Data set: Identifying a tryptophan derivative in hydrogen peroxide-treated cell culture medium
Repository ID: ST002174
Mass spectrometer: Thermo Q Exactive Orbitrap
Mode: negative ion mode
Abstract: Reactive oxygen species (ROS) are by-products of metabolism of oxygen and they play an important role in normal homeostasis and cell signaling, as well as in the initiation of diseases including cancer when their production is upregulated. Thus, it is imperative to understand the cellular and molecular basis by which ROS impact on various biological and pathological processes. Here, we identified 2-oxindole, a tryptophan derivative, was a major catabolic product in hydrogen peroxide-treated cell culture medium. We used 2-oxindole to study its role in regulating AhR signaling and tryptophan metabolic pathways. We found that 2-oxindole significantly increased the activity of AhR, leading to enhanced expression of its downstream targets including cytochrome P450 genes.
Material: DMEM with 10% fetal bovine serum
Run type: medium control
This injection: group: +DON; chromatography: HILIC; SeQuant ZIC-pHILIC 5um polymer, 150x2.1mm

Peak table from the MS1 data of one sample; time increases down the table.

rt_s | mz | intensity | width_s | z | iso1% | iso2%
847 | 621.1799 | 9.1e5 | 14 | 1 | 10 | 6
853 | 252.9147 | 3.4e5 | 32 | - | - | -
858 | 194.9362 | 4.1e5 | 31 | - | - | -
862 | 88.9869 | 1.4e6 | 10 | 1 | 2 | -
866 | 96.9418 | 4.0e5 | 5 | - | - | -
867 | 96.9410 | 5.5e5 | 7 | - | - | -
871 | 96.9588 | 1.1e8 | 12 | 1 | 0 | 5
871 | 216.9089 | 1.3e6 | 22 | - | - | -
871 | 195.9262 | 6.1e5 | 14 | - | - | -
871 | 254.8942 | 3.2e5 | 14 | - | - | -
871 | 152.9167 | 2.9e5 | 18 | - | - | -
871 | 314.8771 | 2.7e5 | 16 | - | - | -
873 | 194.9267 | 4.3e7 | 14 | 1 | 0 | 9
873 | 118.9409 | 1.0e6 | 18 | - | - | -
873 | 97.9583 | 8.4e5 | 12 | - | - | -
873 | 176.9162 | 6.1e5 | 14 | - | - | -
874 | 96.9413 | 1.2e6 | 8 | - | - | -
878 | 106.0399 | 1.3e6 | 14 | - | - | -
878 | 107.0352 | 5.3e5 | 9 | - | - | -
881 | 138.9697 | 3.5e5 | 11 | - | - | -
883 | 174.9367 | 1.1e6 | 58 | - | - | -
886 | 270.9254 | 7.3e5 | 19 | - | - | -
886 | 252.9147 | 2.6e5 | 15 | - | - | -
904 | 174.9462 | 2.6e5 | 74 | - | - | -
947 | 391.0506 | 8.2e5 | 12 | 1 | 4 | 7
1006 | 106.0400 | 7.4e5 | 8 | 1 | 4 | -
1024 | 194.9052 | 4.7e5 | 85 | - | - | -
1029 | 116.9275 | 3.8e5 | 85 | - | - | -
1039 | 106.0400 | 3.9e5 | 18 | - | - | -
1086 | 106.0400 | 8.7e5 | 20 | - | - | -
1086 | 107.0352 | 3.1e5 | 20 | - | - | -
1087 | 194.9053 | 6.3e5 | 24 | - | - | -
1087 | 116.9275 | 5.7e5 | 25 | - | - | -
1094 | 100.9845 | 4.9e5 | 226 | - | - | -
1104 | 96.9685 | 7.8e5 | 268 | - | - | -
1108 | 112.9362 | 7.4e5 | 13 | - | - | -
1136 | 145.0973 | 1.8e6 | 23 | 1 | 6 | -
1136 | 153.1115 | 5.6e5 | 23 | - | - | -
1149 | 106.0400 | 6.0e5 | 13 | - | - | -
1157 | 235.9534 | 3.0e5 | 408 | - | - | -
1163 | 100.9845 | 5.0e5 | 122 | - | - | -
1187 | 91.0210 | 1.9e6 | 571 | - | - | -
1187 | 172.9572 | 1.6e6 | 428 | - | - | -
1192 | 106.0400 | 2.9e5 | 14 | - | - | -
1195 | 131.0815 | 3.1e5 | 27 | 1 | 5 | -
1198 | 173.1036 | 2.8e6 | 27 | 1 | 6 | -
1199 | 183.1120 | 2.2e6 | 26 | 1 | 0 | -
1234 | 106.0400 | 4.4e5 | 44 | 1 | 5 | -
1357 | 90.9703 | 1.0e6 | 573 | - | - | -
1443 | 94.9918 | 1.1e6 | 224 | - | - | -
1450 | 75.0076 | 4.2e5 | 249 | - | - | -
1450 | 156.9422 | 4.0e5 | 35 | - | - | -
1458 | 162.9962 | 6.7e5 | 16 | - | - | -
1458 | 344.8774 | 2.8e5 | 21 | - | - | -
1460 | 188.9849 | 2.7e5 | 31 | - | - | -
1462 | 163.9625 | 8.9e5 | 44 | - | - | -
1464 | 166.9564 | 2.0e7 | 48 | - | - | -
1464 | 184.9672 | 1.2e7 | 51 | - | - | -
1464 | 206.9493 | 8.2e6 | 44 | - | - | -
1464 | 124.0005 | 8.6e5 | 42 | - | - | -
1464 | 588.8430 | 4.6e5 | 29 | - | - | -
1466 | 272.9217 | 8.3e6 | 41 | 1 | 4 | -
1466 | 80.0106 | 4.7e6 | 48 | - | - | -
1466 | 440.8865 | 3.5e6 | 37 | 1 | 7 | -
1466 | 367.8949 | 1.5e6 | 32 | 1 | 10 | -
1466 | 590.8159 | 1.2e6 | 32 | 1 | 9 | -
1466 | 250.9396 | 1.2e6 | 42 | - | - | -
1466 | 189.9420 | 8.8e5 | 42 | - | - | -
1466 | 610.8248 | 7.3e5 | 27 | - | - | -
1466 | 184.9693 | 6.6e5 | 29 | 1 | 18 | -
1466 | 228.8698 | 5.9e5 | 25 | - | - | -
1466 | 825.7312 | 5.4e5 | 30 | - | - | -
1466 | 641.8255 | 5.2e5 | 27 | - | - | -
1466 | 190.9429 | 4.9e5 | 44 | - | - | -
1466 | 334.9217 | 4.5e5 | 40 | - | - | -
1466 | 100.9664 | 4.1e5 | 25 | - | - | -
1466 | 269.9278 | 4.1e5 | 38 | - | - | -
1466 | 379.3881 | 3.8e5 | 29 | - | - | -
1466 | 400.7251 | 3.7e5 | 25 | - | - | -
1466 | 102.9888 | 3.6e5 | 47 | - | - | -
1466 | 294.8136 | 3.4e5 | 25 | - | - | -
1466 | 719.7658 | 3.4e5 | 30 | - | - | -
1466 | 672.8260 | 3.0e5 | 27 | 2 | 50 | -
1466 | 168.9608 | 2.9e5 | 42 | - | - | -
1468 | 484.8508 | 6.9e6 | 32 | - | - | -
1468 | 378.8861 | 6.9e6 | 32 | 1 | 5 | 2
1468 | 389.8773 | 5.6e6 | 30 | - | - | -
1468 | 356.9042 | 4.3e6 | 37 | - | - | -
1468 | 559.8152 | 3.0e6 | 30 | - | - | -
1468 | 229.9349 | 1.7e6 | 39 | - | - | -
1468 | 685.7763 | 1.7e6 | 30 | - | - | -
1468 | 409.8865 | 1.4e6 | 30 | 1 | 9 | -
1468 | 526.8292 | 1.2e6 | 27 | - | - | -
1468 | 613.8009 | 8.8e5 | 30 | 1 | 37 | -
1468 | 162.9216 | 8.1e5 | 35 | - | - | -
1468 | 336.9005 | 8.0e5 | 35 | - | - | -
1468 | 493.8693 | 7.1e5 | 30 | - | - | -
1468 | 495.8423 | 6.8e5 | 29 | - | - | -
1468 | 908.7103 | 6.0e5 | 28 | - | - | -
1468 | 802.7429 | 5.0e5 | 27 | - | - | -
1468 | 663.8080 | 4.7e5 | 28 | - | - | -
1468 | 674.7985 | 4.6e5 | 27 | - | - | -
1468 | 508.8372 | 4.2e5 | 32 | - | - | -
1468 | 747.7905 | 2.7e5 | 29 | - | - | -
1468 | 758.7806 | 2.7e5 | 25 | - | - | -
1468 | 527.3437 | 2.7e5 | 25 | - | - | -
1470 | 314.9000 | 4.5e6 | 30 | 1 | 5 | -
1470 | 348.3876 | 3.0e6 | 30 | 2 | 48 | -
1470 | 368.3839 | 2.3e6 | 32 | - | - | -
1470 | 515.8511 | 1.7e6 | 29 | 1 | 6 | -
1470 | 228.8682 | 6.4e5 | 37 | - | - | -
1470 | 749.7632 | 4.2e5 | 23 | - | - | -
1470 | 294.8112 | 3.9e5 | 32 | - | - | -
1470 | 696.7779 | 3.9e5 | 21 | - | - | -
1470 | 686.2783 | 3.4e5 | 29 | 2 | 75 | -
1470 | 442.8587 | 3.2e5 | 27 | - | - | -
1470 | 421.3792 | 3.1e5 | 25 | - | - | -
1470 | 619.8428 | 2.9e5 | 30 | - | - | -
1470 | 256.9267 | 2.8e5 | 31 | - | - | -
1473 | 526.8422 | 1.5e6 | 30 | 1 | 11 | -
1473 | 162.9958 | 7.2e5 | 22 | - | - | -
1473 | 480.8535 | 6.8e5 | 32 | - | - | -
1473 | 579.8248 | 6.3e5 | 30 | - | - | -
1473 | 694.8078 | 6.2e5 | 27 | - | - | -
1473 | 390.3790 | 6.1e5 | 30 | - | - | -
1473 | 228.9928 | 5.9e5 | 8 | - | - | -
1473 | 432.3701 | 5.3e5 | 21 | 2 | 54 | -
1473 | 335.3979 | 4.8e5 | 28 | - | - | -
1473 | 666.2821 | 4.5e5 | 27 | 2 | 52 | -
1473 | 246.9422 | 4.3e5 | 33 | - | - | -
1473 | 101.0026 | 4.2e5 | 25 | - | - | -
1473 | 897.7054 | 4.2e5 | 25 | - | - | -
1473 | 400.7214 | 4.0e5 | 32 | - | - | -
1473 | 190.9543 | 4.0e5 | 35 | - | - | -
1473 | 315.4018 | 3.7e5 | 26 | - | - | -
1473 | 454.3522 | 3.6e5 | 30 | 2 | 49 | -
1473 | 401.0104 | 3.5e5 | 25 | - | - | -
1473 | 294.9936 | 3.5e5 | 29 | - | - | -
1473 | 739.2613 | 3.2e5 | 16 | - | - | -
1473 | 822.7558 | 3.0e5 | 23 | - | - | -
1475 | 268.9243 | 1.7e7 | 37 | - | - | -
1475 | 205.9653 | 3.2e6 | 18 | - | - | -
1475 | 665.7804 | 2.7e6 | 27 | 1 | 9 | -
1475 | 100.0005 | 2.2e6 | 28 | - | - | -
1475 | 271.9377 | 2.1e6 | 16 | - | - | -
1475 | 930.6931 | 2.0e6 | 27 | 1 | 11 | 5
1475 | 420.8775 | 1.9e6 | 30 | - | - | -
1475 | 568.8338 | 1.6e6 | 29 | - | - | -
1475 | 230.9358 | 1.2e6 | 40 | - | - | -
1475 | 557.8424 | 1.1e6 | 25 | - | - | -
1475 | 791.7407 | 8.0e5 | 29 | - | - | -
1475 | 420.8648 | 6.3e5 | 29 | - | - | -
1475 | 599.8342 | 5.8e5 | 29 | - | - | -
1475 | 652.7911 | 5.8e5 | 30 | - | - | -
1475 | 377.9020 | 4.7e5 | 14 | - | - | -
1475 | 485.8543 | 4.5e5 | 32 | 1 | 46 | -
1475 | 303.6248 | 4.4e5 | 10 | - | - | -
1475 | 139.9931 | 4.0e5 | 25 | - | - | -
1475 | 789.4061 | 3.8e5 | 25 | - | - | -
1475 | 886.7289 | 3.5e5 | 21 | - | - | -
1475 | 758.7553 | 3.4e5 | 27 | - | - | -
1475 | 387.8785 | 3.2e5 | 30 | - | - | -
1475 | 632.8079 | 3.2e5 | 25 | - | - | -
1475 | 738.1148 | 3.1e5 | 18 | - | - | -
1475 | 760.7544 | 3.1e5 | 27 | - | - | -
1475 | 838.0594 | 3.0e5 | 23 | - | - | -
1475 | 270.9286 | 2.9e5 | 37 | - | - | -
1475 | 716.7902 | 2.8e5 | 25 | - | - | -
1475 | 334.7845 | 2.8e5 | 32 | - | - | -
1475 | 463.3708 | 2.7e5 | 21 | 2 | 65 | -
1475 | 74.2686 | 2.7e5 | 16 | - | - | -
1477 | 400.8680 | 6.7e7 | 35 | 1 | 4 | 1
1477 | 294.9035 | 5.7e7 | 37 | 1 | 3 | 1
1477 | 334.8963 | 4.6e7 | 37 | 1 | 3 | 9
1477 | 347.8858 | 3.4e7 | 32 | - | - | -
1477 | 367.8820 | 2.8e7 | 32 | 1 | 5 | -
1477 | 506.8327 | 1.3e7 | 32 | 1 | 6 | -
1477 | 612.7976 | 1.2e7 | 30 | - | - | -
1477 | 312.9143 | 5.9e6 | 35 | - | - | -
1477 | 546.8256 | 5.3e6 | 32 | 1 | 7 | -
1477 | 824.7279 | 5.2e6 | 30 | - | - | -
1477 | 431.8684 | 3.6e6 | 29 | - | - | -
1477 | 718.7629 | 3.5e6 | 27 | - | - | -
1477 | 401.3698 | 2.5e6 | 30 | 1 | 6 | -
1477 | 453.8506 | 2.5e6 | 30 | 1 | 7 | -
1477 | 473.8598 | 2.1e6 | 27 | - | - | -
1477 | 579.8117 | 1.9e6 | 29 | 1 | 11 | -
1477 | 632.7942 | 1.8e6 | 27 | 1 | 12 | -
1477 | 325.9039 | 1.8e6 | 32 | - | - | -
1477 | 183.9832 | 1.5e6 | 23 | - | - | -
1477 | 738.7587 | 1.5e6 | 27 | 1 | 14 | -
1477 | 451.8779 | 1.4e6 | 30 | 1 | 10 | -
1477 | 165.9725 | 1.4e6 | 25 | - | - | -
1477 | 504.8603 | 1.3e6 | 25 | 1 | 8 | -
1477 | 546.8513 | 1.2e6 | 28 | - | - | -
1477 | 295.4053 | 1.2e6 | 32 | - | - | -
1477 | 771.7451 | 1.1e6 | 25 | - | - | -
1477 | 311.9303 | 9.5e5 | 16 | - | - | -
1477 | 654.7893 | 9.3e5 | 28 | 2 | 42 | -
1477 | 537.8334 | 8.7e5 | 29 | 1 | 14 | -
